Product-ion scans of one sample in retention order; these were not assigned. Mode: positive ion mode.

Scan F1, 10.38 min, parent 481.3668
{"Mz": [90.1188, 98.0582, 106.9004, 108.8494, 141.9406, 167.0620, 197.0664, 200.0497, 223.0737, 307.1084, 387.1117, 394.2571, 405.1201],
 "intensity": [100, 38, 58, 34, 42, 47, 41, 47, 44, 43, 39, 57, 41]}

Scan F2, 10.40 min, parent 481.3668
{"Mz": [249.1937, 349.2410, 392.3592, 393.2862, 394.2917, 421.3011, 423.2716, 437.3645, 445.3298, 463.3542, 464.2463],
 "intensity": [2, 2, 12, 73, 100, 6, 5, 2, 2, 25, 5]}

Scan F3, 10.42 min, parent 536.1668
{"Mz": [144.1383, 147.0660, 149.0450, 167.0555, 221.0844, 223.0636, 225.0428, 239.0950, 281.0513, 299.0620, 326.9656, 341.0180, 344.9765, 355.0696, 359.0289, 415.0368, 503.1085],
 "intensity": [4, 2, 51, 16, 10, 10, 4, 6, 54, 100, 4, 8, 21, 2, 16, 43, 3]}

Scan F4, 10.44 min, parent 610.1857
{"Mz": [149.0449, 167.0553, 221.0842, 225.0432, 239.0948, 266.9991, 281.0510, 285.0096, 299.0618, 344.9764, 355.0699, 373.0811, 400.9846, 415.0364, 418.9955, 489.0553],
 "intensity": [15, 5, 25, 3, 17, 3, 13, 27, 22, 5, 100, 2, 10, 10, 9, 2]}

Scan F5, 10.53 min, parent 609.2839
{"Mz": [158.1007, 199.2371, 218.2399, 355.0584, 371.4058, 399.4266, 533.4913, 535.3693, 549.3704, 551.4412, 567.3839, 573.3851, 577.4220, 579.2254, 591.3481, 592.4882, 600.4086, 601.1071],
 "intensity": [45, 9, 19, 100, 5, 5, 9, 5, 26, 16, 5, 11, 19, 6, 69, 26, 11, 24]}

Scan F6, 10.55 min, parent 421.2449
{"Mz": [319.1957, 320.2108, 337.1824, 375.2495, 376.2995, 403.3356],
 "intensity": [100, 3, 18, 7, 44, 5]}

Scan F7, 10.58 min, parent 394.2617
{"Mz": [207.1126, 208.1164, 209.1188, 239.1984, 281.1959, 282.1996, 308.1970, 309.2001, 310.2027, 374.2458, 376.2498, 394.2608],
 "intensity": [2, 3, 3, 4, 14, 13, 13, 43, 100, 4, 63, 44]}

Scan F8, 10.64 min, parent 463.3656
{"Mz": [123.1620, 317.2750, 373.3803, 375.3654, 376.3546, 377.2402, 390.3724, 399.3377, 401.3175, 403.4341, 405.4029, 407.2733, 417.4455, 422.1908, 427.3324, 431.3614, 445.3484, 446.2196],
 "intensity": [3, 4, 4, 9, 100, 6, 6, 3, 3, 16, 13, 4, 4, 3, 5, 14, 48, 88]}

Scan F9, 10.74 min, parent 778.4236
{"Mz": [255.1551, 301.1427, 315.1609, 401.3522, 501.3100, 515.3156, 593.5692, 629.4055, 643.4517, 701.4292, 702.2561, 746.2688, 760.6093, 761.5109],
 "intensity": [2, 38, 39, 2, 100, 35, 3, 8, 5, 95, 3, 2, 8, 28]}

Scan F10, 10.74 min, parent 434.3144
{"Mz": [98.9842, 102.1278, 105.0701, 123.0805, 127.8718, 140.8945, 165.1025, 166.0873, 208.9548, 210.9489, 223.8501, 256.1191, 260.9828, 266.1863, 308.1989, 350.2435, 376.2597, 391.4767],
 "intensity": [39, 7, 3, 4, 3, 2, 3, 3, 4, 5, 2, 2, 3, 23, 7, 100, 28, 2]}

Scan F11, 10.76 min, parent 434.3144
{"Mz": [211.1579, 303.9467, 321.0502, 322.2634, 322.9959, 324.1340, 324.9812, 332.3171, 346.2275, 350.2936, 371.3607, 376.3908, 393.3633, 398.4161, 399.3174, 402.4198, 416.3008, 417.3029],
 "intensity": [3, 4, 20, 17, 49, 8, 16, 8, 4, 100, 4, 19, 5, 7, 5, 7, 37, 42]}

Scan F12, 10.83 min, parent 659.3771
{"Mz": [353.3279, 357.2188, 509.3656, 529.4763, 545.4652, 559.3060, 561.3230, 571.3958, 583.4733, 585.9023, 599.3949, 601.3785, 615.2043, 617.1835, 627.6049, 641.4309, 642.4814, 650.7899],
 "intensity": [12, 15, 9, 12, 8, 8, 10, 8, 20, 8, 34, 35, 16, 8, 13, 77, 100, 9]}

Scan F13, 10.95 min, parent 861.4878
{"Mz": [527.4501, 531.5001, 654.7793, 671.5040, 676.7421, 731.5895, 767.6210, 774.6385, 776.4269, 792.9022, 801.4718, 802.6377, 815.6066, 817.5309, 826.6427, 829.7485, 843.3960, 844.8356],
 "intensity": [29, 14, 14, 14, 18, 20, 13, 14, 13, 15, 39, 43, 23, 18, 25, 24, 100, 13]}

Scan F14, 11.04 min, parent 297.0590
{"Mz": [116.0753, 149.1281, 209.2288, 233.2451, 237.1729, 243.2814, 251.2124, 261.2635, 265.2540, 269.3309, 279.2394, 280.2873],
 "intensity": [6, 3, 2, 9, 3, 3, 10, 10, 3, 2, 100, 3]}

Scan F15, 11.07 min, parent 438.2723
{"Mz": [95.0858, 137.0585, 139.0761, 149.0596, 169.1309, 195.0983, 264.9745, 266.2220, 272.1279, 290.7159, 299.2048, 309.2028, 310.2007, 338.2318, 339.2352, 356.2715, 357.1473, 385.0876],
 "intensity": [20, 18, 24, 33, 34, 25, 21, 19, 19, 19, 30, 20, 35, 31, 100, 20, 92, 22]}

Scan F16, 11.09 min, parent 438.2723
{"Mz": [251.2848, 283.2259, 307.2454, 321.3620, 339.2829, 351.2209, 357.2906, 363.2935, 365.3175, 379.3022, 381.3991, 393.2351, 394.2750, 403.3182, 407.2588, 421.3435, 422.3435, 423.3592],
 "intensity": [4, 6, 4, 4, 9, 5, 6, 6, 8, 14, 9, 12, 32, 5, 12, 56, 100, 4]}

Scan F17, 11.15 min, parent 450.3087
{"Mz": [173.0559, 191.1760, 271.1341, 283.2167, 308.3060, 376.3463, 377.4409, 386.8049, 390.1932, 391.2253, 392.3027, 393.2629, 394.2189, 409.1716, 415.2797, 418.4158, 432.3137, 433.3239],
 "intensity": [3, 13, 2, 24, 3, 4, 7, 4, 5, 3, 100, 5, 5, 2, 21, 5, 17, 14]}

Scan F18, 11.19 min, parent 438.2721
{"Mz": [169.1067, 298.3250, 338.3014, 364.3069, 365.3780, 378.2721, 380.3611, 382.4500, 392.3905, 393.3353, 397.2676, 402.4734, 403.2707, 406.3996, 420.3278, 421.2964, 423.4773, 438.2717],
 "intensity": [3, 4, 20, 4, 9, 4, 5, 3, 18, 100, 3, 4, 4, 5, 27, 67, 5, 16]}

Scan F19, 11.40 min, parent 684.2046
{"Mz": [121.0647, 133.0860, 149.0448, 167.0552, 221.0841, 223.0635, 225.0428, 239.0948, 281.0514, 285.0095, 299.0618, 341.0178, 355.0698, 359.0286, 400.9849, 418.9956, 429.0890, 475.0039],
 "intensity": [7, 3, 27, 8, 32, 6, 29, 23, 10, 18, 17, 48, 61, 100, 9, 7, 35, 5]}

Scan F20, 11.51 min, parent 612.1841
{"Mz": [149.0447, 167.0556, 221.0841, 222.0842, 223.0803, 239.0943, 281.0510, 285.0095, 286.0098, 287.0064, 299.0618, 301.0586, 355.0697, 356.0699, 357.0674, 402.9819, 417.0344, 420.9937],
 "intensity": [30, 9, 28, 10, 12, 23, 14, 38, 15, 28, 19, 17, 62, 37, 100, 14, 11, 12]}

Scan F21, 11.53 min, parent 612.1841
{"Mz": [221.1394, 281.1326, 283.1366, 355.0958, 356.0910, 357.0734, 371.2095, 373.2114, 473.4439, 474.4616, 554.4788, 567.4434, 579.2090, 593.4537, 594.5792, 595.3769, 603.2150, 604.0797],
 "intensity": [4, 4, 5, 53, 43, 100, 4, 6, 3, 7, 3, 3, 10, 4, 8, 8, 3, 5]}

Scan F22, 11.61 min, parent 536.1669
{"Mz": [147.0659, 149.0451, 167.0556, 221.0845, 223.0638, 225.0430, 239.0950, 281.0515, 299.0621, 326.9658, 341.0180, 344.9768, 355.0705, 359.0289, 415.0370, 503.1076],
 "intensity": [2, 50, 16, 11, 10, 3, 6, 55, 100, 4, 8, 22, 3, 16, 45, 3]}

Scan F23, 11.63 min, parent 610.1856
{"Mz": [105.0699, 147.0657, 149.0450, 167.0556, 221.0843, 225.0428, 239.0949, 266.9991, 268.9785, 281.0513, 285.0098, 299.0619, 344.9765, 355.0701, 359.0298, 400.9850, 415.0363, 418.9955],
 "intensity": [8, 3, 44, 14, 53, 7, 34, 11, 5, 27, 100, 48, 17, 98, 4, 24, 9, 18]}

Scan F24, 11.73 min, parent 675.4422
{"Mz": [227.1478, 623.1165, 645.0835, 657.4116, 658.4805, 659.1025, 667.1136],
 "intensity": [15, 3, 2, 4, 33, 12, 100]}

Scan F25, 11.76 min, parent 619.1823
{"Mz": [148.9745, 193.0022, 199.1515, 235.1597, 243.2087, 261.2143, 341.1809, 385.1527, 453.3232, 506.6152, 533.1895, 559.3448, 561.4828, 583.3402, 587.3834, 600.7631, 601.4561, 602.4410],
 "intensity": [37, 64, 3, 15, 3, 7, 15, 54, 8, 4, 100, 5, 5, 8, 4, 3, 19, 31]}

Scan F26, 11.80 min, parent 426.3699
{"Mz": [193.1596, 333.7462, 341.1561, 350.3968, 366.3738, 367.1761, 368.3922, 390.3213, 391.3693, 408.3526, 409.3633],
 "intensity": [2, 2, 16, 6, 4, 4, 39, 7, 3, 16, 100]}

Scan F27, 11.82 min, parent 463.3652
{"Mz": [349.2908, 355.2541, 375.3115, 376.2461, 379.3154, 399.3936, 403.2927, 404.4107, 405.3621, 407.3142, 418.3386, 419.3831, 427.2246, 428.3389, 431.2395, 445.3142, 446.1521, 454.9091],
 "intensity": [4, 3, 6, 44, 3, 7, 11, 6, 14, 3, 7, 4, 8, 6, 9, 67, 100, 47]}

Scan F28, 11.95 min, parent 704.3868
{"Mz": [241.1672, 255.1235, 287.1431, 301.1330, 373.2421, 387.2307, 427.2804, 441.2598, 487.2912, 515.2813, 569.4247, 573.3661, 615.3205, 627.3875, 633.4316, 686.7262, 687.5080, 696.0964],
 "intensity": [19, 14, 22, 27, 8, 12, 12, 43, 100, 12, 11, 17, 23, 51, 13, 13, 22, 11]}

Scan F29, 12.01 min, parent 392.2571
{"Mz": [106.9019, 306.1825, 307.1843, 308.1866, 374.2442],
 "intensity": [5, 16, 55, 100, 18]}

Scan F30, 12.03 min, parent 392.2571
{"Mz": [290.1877, 306.1888, 307.2179, 308.2169, 309.1666, 374.2840, 375.0792],
 "intensity": [4, 5, 16, 29, 2, 100, 3]}

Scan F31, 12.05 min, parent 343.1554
{"Mz": [205.1193, 213.2438, 221.0854, 223.1419, 240.2523, 241.1432, 243.1747, 255.1455, 269.2415, 283.1938, 285.2256, 286.2941, 287.1299, 297.3055, 299.0896, 307.3583, 325.2334, 326.3336],
 "intensity": [9, 8, 28, 7, 25, 12, 23, 11, 12, 17, 7, 7, 47, 23, 9, 9, 100, 15]}

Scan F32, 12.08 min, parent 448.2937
{"Mz": [169.1492, 290.2261, 308.3691, 318.3113, 335.2270, 364.3443, 385.2674, 388.2172, 390.2648, 391.4020, 392.3616, 402.3150, 404.3202, 412.6633, 413.3558, 430.3390, 431.3006, 432.1699],
 "intensity": [3, 3, 3, 3, 5, 5, 4, 4, 100, 3, 3, 2, 4, 3, 6, 24, 21, 18]}

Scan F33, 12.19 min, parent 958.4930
{"Mz": [101.0598, 111.0441, 129.0546, 132.0444, 147.0651, 150.0549, 183.1014, 201.1119, 255.1588, 269.0920, 311.1487, 323.1389, 329.1588, 335.1380, 341.1487, 361.1184, 401.2171, 535.2429],
 "intensity": [13, 41, 48, 15, 11, 5, 36, 100, 14, 6, 5, 62, 9, 10, 5, 5, 18, 6]}

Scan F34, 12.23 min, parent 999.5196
{"Mz": [523.3189, 649.0522, 650.5098, 653.5364, 665.3534, 723.6642, 811.7601, 818.9659, 851.6407, 869.4117, 879.4579, 897.7631, 910.6266, 941.6005, 942.4869, 973.3582, 981.4941, 983.7909],
 "intensity": [6, 6, 6, 8, 16, 6, 12, 9, 6, 11, 6, 10, 11, 100, 6, 9, 38, 6]}

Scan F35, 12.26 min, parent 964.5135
{"Mz": [287.2267, 301.1542, 315.1855, 441.3985, 487.3207, 501.3045, 515.3676, 629.4076, 687.4342, 701.4293, 815.5704, 828.9100, 829.5637, 887.5591, 888.8350, 946.6903, 947.6521],
 "intensity": [5, 30, 19, 3, 31, 60, 15, 4, 75, 66, 11, 2, 14, 100, 2, 4, 9]}

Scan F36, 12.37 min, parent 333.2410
{"Mz": [135.0726, 149.1151, 233.1182, 234.0353, 251.1935, 255.1579, 259.2289, 273.2578, 275.2292, 287.2470, 291.3458, 297.2256, 303.2881, 315.2023, 316.1844],
 "intensity": [3, 6, 100, 3, 2, 3, 2, 5, 5, 6, 3, 4, 10, 66, 6]}

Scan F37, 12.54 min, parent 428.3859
{"Mz": [185.1030, 208.9521, 269.1813, 270.2211, 315.2203, 316.3651, 318.9181, 341.0067, 352.3795, 365.3243, 368.3096, 370.4447, 372.2808, 392.4076, 393.2773, 410.2894, 411.2361, 428.3893],
 "intensity": [7, 8, 8, 22, 9, 15, 100, 49, 11, 9, 5, 18, 6, 8, 13, 30, 39, 16]}

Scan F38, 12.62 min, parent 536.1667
{"Mz": [147.0652, 149.0449, 167.0554, 221.0841, 223.0634, 225.0429, 239.0947, 281.0512, 299.0618, 326.9651, 341.0179, 344.9762, 355.0693, 359.0285, 415.0365, 503.1053],
 "intensity": [3, 50, 15, 10, 10, 4, 6, 57, 100, 4, 7, 20, 2, 16, 45, 3]}

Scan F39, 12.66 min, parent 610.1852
{"Mz": [149.0448, 167.0554, 221.0841, 225.0430, 239.0947, 266.9991, 281.0511, 285.0096, 299.0617, 344.9763, 355.0699, 400.9849, 415.0363, 418.9953],
 "intensity": [20, 7, 30, 3, 18, 3, 14, 37, 26, 6, 100, 13, 10, 9]}

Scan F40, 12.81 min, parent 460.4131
{"Mz": [140.1370, 321.3202, 347.3765, 348.3360, 349.0928, 443.3484],
 "intensity": [8, 30, 6, 100, 6, 3]}

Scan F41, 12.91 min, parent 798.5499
{"Mz": [90.0631, 121.0648, 131.0702, 133.0859, 134.0892, 147.0804, 148.0838, 165.0909, 166.0942, 177.1120, 178.1154, 227.2005, 233.1898, 234.1932, 235.1961, 277.2163, 278.2195, 279.2226],
 "intensity": [11, 18, 12, 100, 27, 15, 7, 16, 7, 21, 8, 12, 35, 26, 9, 41, 42, 17]}

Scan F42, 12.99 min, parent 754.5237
{"Mz": [90.0632, 121.0649, 131.0704, 133.0860, 134.0893, 147.0805, 148.0838, 165.0911, 166.0944, 177.1122, 178.1157, 227.2007, 233.1901, 234.1933, 235.1967, 277.2166, 278.2197, 279.2228],
 "intensity": [11, 20, 10, 100, 29, 16, 7, 18, 9, 20, 7, 9, 35, 29, 12, 42, 42, 20]}

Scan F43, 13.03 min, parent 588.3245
{"Mz": [107.0492, 133.0648, 134.0681, 135.0804, 136.0838, 137.0867, 173.0960, 174.0994, 191.1068, 192.1099, 285.1486, 286.1520, 287.1545, 325.1799, 326.1832, 327.1862, 421.2281, 571.2960],
 "intensity": [5, 14, 8, 100, 55, 8, 10, 8, 5, 4, 17, 28, 17, 15, 30, 24, 6, 51]}

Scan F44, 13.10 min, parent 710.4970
{"Mz": [90.0630, 121.0648, 122.0685, 131.0701, 133.0859, 134.0894, 135.0902, 147.0803, 165.0910, 166.0945, 177.1124, 178.1156, 233.1902, 234.1937, 235.1959, 277.2161, 278.2195, 279.2227],
 "intensity": [13, 19, 7, 12, 100, 27, 6, 13, 23, 9, 16, 6, 30, 25, 12, 40, 38, 27]}

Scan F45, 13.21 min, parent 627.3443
{"Mz": [341.4120, 353.3327, 371.2288, 376.2337, 385.3436, 489.3808, 497.4402, 527.2952, 533.4412, 551.4025, 564.8264, 567.4235, 569.4881, 583.4649, 591.4894, 592.4617, 609.4591, 610.4398],
 "intensity": [11, 4, 5, 3, 4, 100, 5, 7, 5, 4, 4, 6, 12, 4, 4, 3, 25, 13]}

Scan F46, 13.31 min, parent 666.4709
{"Mz": [90.0632, 121.0649, 122.0683, 133.0860, 134.0893, 135.0901, 147.0805, 148.0839, 165.0910, 166.0944, 177.1121, 178.1156, 233.1900, 234.1933, 235.1964, 277.2166, 278.2196, 279.2229],
 "intensity": [10, 25, 9, 100, 31, 8, 16, 8, 22, 13, 20, 10, 32, 32, 13, 44, 49, 27]}

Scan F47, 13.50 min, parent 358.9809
{"Mz": [123.0383, 165.1248, 212.0156, 226.1924, 241.1342, 282.9943, 285.2870, 299.2196, 302.1914, 303.1618, 313.1903, 323.2950, 327.3198, 331.2529, 340.3010, 341.2340, 342.2552, 343.0724],
 "intensity": [7, 8, 22, 100, 7, 28, 6, 18, 11, 14, 10, 12, 10, 8, 33, 84, 12, 19]}

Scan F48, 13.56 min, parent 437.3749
{"Mz": [367.3175, 384.3827, 385.3762, 392.3142, 402.3925, 403.3545, 419.3871, 420.3656],
 "intensity": [3, 11, 5, 7, 55, 3, 100, 69]}

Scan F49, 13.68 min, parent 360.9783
{"Mz": [116.0532, 117.0566, 118.0490, 229.9734, 230.9764, 231.9711, 241.9669, 360.9785],
 "intensity": [100, 9, 7, 9, 3, 31, 5, 42]}

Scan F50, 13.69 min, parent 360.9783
{"Mz": [88.0703, 115.9904, 117.0224, 213.8172, 227.2019, 284.1291, 285.0905, 287.0175, 295.9904, 297.1603, 305.1249, 315.1189, 325.2602, 327.0875, 328.0803, 333.3959, 343.3226, 344.2263],
 "intensity": [7, 100, 19, 15, 10, 10, 15, 5, 4, 4, 6, 6, 7, 19, 13, 7, 35, 13]}

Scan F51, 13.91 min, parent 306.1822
{"Mz": [136.0502, 140.1667, 184.1713, 205.2584, 219.2059, 222.2335, 223.1101, 223.7476, 236.2287, 246.2389, 249.1963, 250.1965, 260.2391, 263.2258, 270.7328, 287.2940, 288.2807, 289.2475],
 "intensity": [5, 2, 15, 2, 2, 45, 100, 2, 5, 6, 4, 13, 3, 6, 5, 5, 21, 12]}

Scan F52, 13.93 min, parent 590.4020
{"Mz": [352.9455, 518.8440, 519.4758, 538.1082, 573.4404, 582.0305],
 "intensity": [2, 13, 4, 2, 2, 100]}

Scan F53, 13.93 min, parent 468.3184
{"Mz": [149.0234, 199.0753, 217.0860, 235.0966, 303.1596, 383.1130, 385.1285, 401.1233],
 "intensity": [21, 9, 18, 33, 4, 14, 3, 100]}

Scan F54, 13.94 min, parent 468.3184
{"Mz": [199.0723, 217.0732, 235.1131, 303.1955, 383.1585, 383.9865, 401.1501, 433.3421, 450.4976, 451.2948, 459.8429, 460.4555],
 "intensity": [5, 3, 22, 3, 100, 2, 9, 4, 2, 6, 24, 4]}

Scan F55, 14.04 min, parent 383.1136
{"Mz": [149.0279, 217.0520, 235.1259, 269.0618, 271.1038, 291.2388, 295.2257, 297.0278, 297.7777, 309.1807, 323.2547, 337.2946, 338.2665, 347.2722, 351.3044, 364.2810, 365.3470, 366.3728],
 "intensity": [22, 4, 14, 9, 4, 4, 7, 100, 7, 6, 12, 8, 6, 5, 5, 12, 50, 6]}

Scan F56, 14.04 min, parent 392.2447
{"Mz": [222.1233, 223.1256, 306.1814, 307.1845, 308.1868, 374.2422, 392.2450],
 "intensity": [2, 2, 25, 77, 100, 2, 52]}

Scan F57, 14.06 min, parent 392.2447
{"Mz": [223.1224, 224.1267, 289.2238, 290.2508, 306.2561, 307.2440, 308.2238, 309.1862, 363.3311, 364.3494, 374.3063],
 "intensity": [2, 3, 5, 11, 30, 100, 85, 14, 4, 6, 37]}

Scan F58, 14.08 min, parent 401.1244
{"Mz": [199.1602, 200.1016, 201.1413, 255.2329, 265.2059, 299.1437, 300.1805, 301.2060, 311.3020, 327.2265, 329.2704, 341.2197, 345.1642, 355.1616, 365.3690, 369.3111, 383.2336, 384.2981],
 "intensity": [14, 14, 9, 7, 6, 54, 100, 73, 13, 5, 11, 5, 6, 4, 8, 5, 55, 12]}

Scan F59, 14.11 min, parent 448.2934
{"Mz": [95.0859, 97.0647, 109.1011, 123.0802, 133.0859, 137.1195, 169.0861, 177.1120, 183.1758, 188.7819, 201.0811, 215.8915, 226.9577, 227.2003, 298.2502, 306.1817, 390.2391, 425.8571],
 "intensity": [3, 6, 5, 4, 31, 3, 4, 7, 4, 3, 3, 3, 3, 100, 3, 5, 13, 3]}

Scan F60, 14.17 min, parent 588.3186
{"Mz": [107.0492, 135.0804, 136.0838, 137.0871, 161.0959, 173.0960, 191.1065, 192.1099, 193.1124, 268.1406, 326.1820, 327.1848, 420.2255, 421.2276],
 "intensity": [7, 100, 54, 9, 3, 3, 42, 36, 11, 3, 2, 3, 6, 8]}

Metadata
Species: Homo sapiens
MS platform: LTQ Orbitrap Velos
Study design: Lipidomics of primary human lung fibroblasts infected with recombinant MERS coronavirus (icMERS-CoV) or mock-infected, sampled over a 0 to 48 h time course. The design aims to capture host lipid responses to infection.
Time: 0 h
Method: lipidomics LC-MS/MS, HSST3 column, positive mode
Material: primary lung fibroblasts
Treatment: icMERS-CoV infection
Project: Primary human fibroblasts Lipidome response to an icMERS coronavirus (GNPS)
Keywords: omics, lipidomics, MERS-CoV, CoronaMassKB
